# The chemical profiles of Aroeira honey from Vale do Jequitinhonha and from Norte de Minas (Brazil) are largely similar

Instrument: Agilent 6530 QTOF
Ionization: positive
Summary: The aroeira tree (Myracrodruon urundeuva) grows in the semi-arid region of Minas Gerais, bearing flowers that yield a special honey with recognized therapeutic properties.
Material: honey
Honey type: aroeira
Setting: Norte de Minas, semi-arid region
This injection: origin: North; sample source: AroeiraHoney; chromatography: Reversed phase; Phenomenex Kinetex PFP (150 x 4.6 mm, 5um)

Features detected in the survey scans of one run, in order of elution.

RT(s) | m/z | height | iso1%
153 | 474.182 | 1.5e3 | -
153 | 103.040 | 1.4e3 | -
153 | 1010.805 | 1.2e3 | -
153 | 275.081 | 1.2e3 | -
154 | 294.117 | 3.2e3 | -
154 | 338.155 | 2.9e3 | -
154 | 505.196 | 2.7e3 | 35
154 | 849.236 | 2.4e3 | 44
154 | 361.154 | 2.4e3 | -
154 | 168.102 | 2.4e3 | -
154 | 996.308 | 2.3e3 | 56
154 | 203.149 | 2.1e3 | -
154 | 117.055 | 2.0e3 | -
154 | 312.232 | 2.0e3 | -
154 | 205.086 | 1.5e3 | -
154 | 164.068 | 1.5e3 | -
154 | 412.185 | 1.5e3 | -
154 | 332.148 | 1.4e3 | -
154 | 492.146 | 1.2e3 | -
154 | 641.192 | 4.0e3 | -
154 | 228.087 | 3.7e3 | -
154 | 330.140 | 3.3e3 | -
154 | 217.070 | 3.2e3 | -
154 | 180.067 | 3.1e3 | -
154 | 522.205 | 3.0e3 | -
154 | 444.172 | 2.7e3 | -
154 | 367.169 | 2.5e3 | -
154 | 166.086 | 2.4e3 | -
154 | 185.044 | 2.4e3 | -
154 | 803.243 | 2.1e3 | -
154 | 218.068 | 2.1e3 | -
154 | 533.148 | 2.1e3 | -
154 | 302.135 | 2.0e3 | -
154 | 330.106 | 2.0e3 | -
154 | 319.134 | 2.0e3 | -
154 | 233.124 | 2.0e3 | -
154 | 349.129 | 2.0e3 | -
154 | 133.050 | 1.7e3 | -
154 | 312.094 | 1.6e3 | -
154 | 385.092 | 1.6e3 | -
154 | 480.177 | 1.6e3 | -
154 | 369.032 | 1.4e3 | -
154 | 597.187 | 1.2e3 | -
155 | 217.068 | 3.9e3 | -
155 | 185.042 | 3.1e3 | -
155 | 428.178 | 2.6e3 | -
155 | 614.681 | 2.4e3 | 60
155 | 280.100 | 2.3e3 | -
155 | 871.250 | 2.3e3 | -
155 | 379.121 | 1.5e3 | -
155 | 821.253 | 1.5e3 | -
155 | 1010.307 | 1.4e3 | -
155 | 275.075 | 1.3e3 | -
155 | 965.298 | 1.3e3 | -
155 | 1015.305 | 1.3e3 | -
155 | 370.585 | 1.3e3 | -
155 | 848.755 | 1.1e3 | -
155 | 659.201 | 4.5e3 | 17
155 | 451.112 | 3.9e3 | 37
155 | 138.056 | 3.4e3 | -
155 | 435.135 | 3.3e3 | 68
155 | 703.196 | 3.0e3 | 50
155 | 186.076 | 2.7e3 | -
155 | 114.056 | 2.2e3 | -
155 | 412.181 | 2.1e3 | -
155 | 686.703 | 2.0e3 | -
155 | 613.168 | 2.0e3 | -
155 | 929.284 | 1.9e3 | 62
155 | 1011.315 | 1.9e3 | -
155 | 129.067 | 1.7e3 | -
155 | 947.286 | 1.4e3 | -
155 | 515.144 | 1.2e3 | -
155 | 710.210 | 1.2e3 | -
155 | 106.066 | 1.2e3 | -
155 | 306.119 | 1.2e3 | -
155 | 1091.835 | 1.2e3 | 87
155 | 923.015 | 1.1e3 | -
156 | 849.267 | 3.0e3 | -
156 | 168.071 | 1.6e3 | -
156 | 1262.389 | 1.3e3 | -
156 | 711.149 | 1.2e3 | -
156 | 1108.329 | 1.2e3 | 78
156 | 706.190 | 2.3e3 | -
156 | 140.068 | 1.4e3 | -
157 | 709.199 | 3.8e3 | -
157 | 490.160 | 3.4e3 | -
157 | 1442.453 | 1.4e3 | -
157 | 1337.418 | 1.4e3 | -
157 | 1353.940 | 1.2e3 | -
157 | 768.746 | 3.4e3 | 73
157 | 1020.324 | 3.2e3 | 86
157 | 1272.904 | 1.2e3 | -
158 | 1036.305 | 4.4e3 | 109
158 | 1280.398 | 2.5e3 | 88
158 | 285.054 | 1.4e3 | -
158 | 1015.314 | 1.3e3 | -
158 | 1361.425 | 2.4e3 | 93
158 | 270.097 | 1.4e3 | -
159 | 865.248 | 4.7e3 | 65
159 | 944.345 | 4.3e3 | 47
